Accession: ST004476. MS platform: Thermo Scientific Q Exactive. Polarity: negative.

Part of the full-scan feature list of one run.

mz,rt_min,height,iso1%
985.007,17.36,3.0e6,35
904.007,17.36,1.6e6,-
880.046,17.36,1.3e6,-
809.522,17.36,1.1e6,-
961.046,17.37,1.5e6,37
873.983,17.37,9.7e5,-
668.976,17.37,1.6e6,9
575.494,17.37,1.5e6,-
306.019,17.37,9.5e5,-
821.002,17.38,7.3e6,27
635.014,17.38,2.2e6,-
657.497,17.38,1.5e6,-
645.516,17.38,1.4e6,-
844.963,17.38,1.4e6,-
817.008,17.38,1.1e6,-
594.989,17.38,9.9e5,44
387.026,17.38,1.7e8,-
469.029,17.38,8.9e7,14
551.032,17.38,5.2e7,15
633.035,17.38,2.9e7,19
715.038,17.38,1.9e7,21
574.993,17.38,1.4e7,13
656.996,17.38,1.2e7,17
738.999,17.38,1.0e7,21
797.041,17.38,8.7e6,23
389.031,17.38,4.3e6,-
553.011,17.38,4.0e6,-
615.995,17.38,3.9e6,44
533.991,17.38,3.2e6,11
697.997,17.38,3.0e6,-
727.018,17.38,2.7e6,55
809.021,17.38,2.6e6,-
591.024,17.38,2.3e6,-
768.020,17.38,2.2e6,66
780.000,17.38,2.2e6,-
471.009,17.38,1.6e6,-
750.980,17.38,1.5e6,-
862.002,17.38,1.4e6,-
563.013,17.38,1.3e6,-
778.992,17.38,9.5e5,-
141.017,17.39,1.3e9,-
305.023,17.39,2.8e8,-
223.020,17.39,2.8e8,-
143.021,17.39,1.1e7,-
96.970,17.39,3.8e6,-
346.019,17.39,3.0e6,-
604.014,17.39,2.8e6,40
182.013,17.39,1.5e6,-
586.974,17.39,1.3e6,41
553.988,17.40,1.2e6,-
645.015,17.40,3.3e6,-
674.036,17.40,1.1e6,-
509.021,17.41,7.7e6,17
686.017,17.41,3.1e6,48
705.985,17.41,1.5e6,-
698.499,17.42,1.4e6,-
635.040,17.42,1.3e6,-
141.071,17.43,1.1e7,-
140.965,17.43,7.8e6,-
731.012,17.43,3.0e6,-
694.004,17.43,1.1e6,47
141.070,17.44,1.1e7,5
486.007,17.44,1.5e6,-
918.979,17.44,1.2e6,-
735.005,17.44,1.1e6,-
567.006,17.44,7.7e6,15
836.976,17.44,2.0e6,-
664.983,17.44,1.6e6,24
813.014,17.44,1.6e6,25
895.017,17.44,9.6e5,-
649.009,17.45,5.3e6,22
623.982,17.45,1.6e6,39
404.997,17.45,1.5e6,7
672.970,17.46,2.6e6,21
582.980,17.46,2.5e6,-
568.985,17.46,1.1e6,-
485.003,17.46,1.1e7,-
754.973,17.46,2.1e6,-
746.986,17.46,1.3e6,30
403.000,17.47,1.9e7,11
320.997,17.47,2.5e7,9
442.992,17.48,4.5e6,10
590.967,17.48,3.1e6,16
78.959,17.48,1.3e6,-
418.974,17.48,1.7e6,-
500.977,17.48,1.5e6,15
524.995,17.48,1.4e6,-
238.994,17.49,1.2e7,8
142.996,17.49,5.8e6,-
336.971,17.49,1.7e6,5
156.991,17.49,4.9e7,4
181.009,17.49,2.9e7,-
360.989,17.49,7.1e6,-
508.964,17.49,2.8e6,11
278.986,17.50,5.7e6,8
344.958,17.50,3.1e6,-
376.963,17.50,1.1e6,-
179.038,17.50,7.9e6,4
119.017,17.50,7.6e6,3
426.961,17.50,3.1e6,9
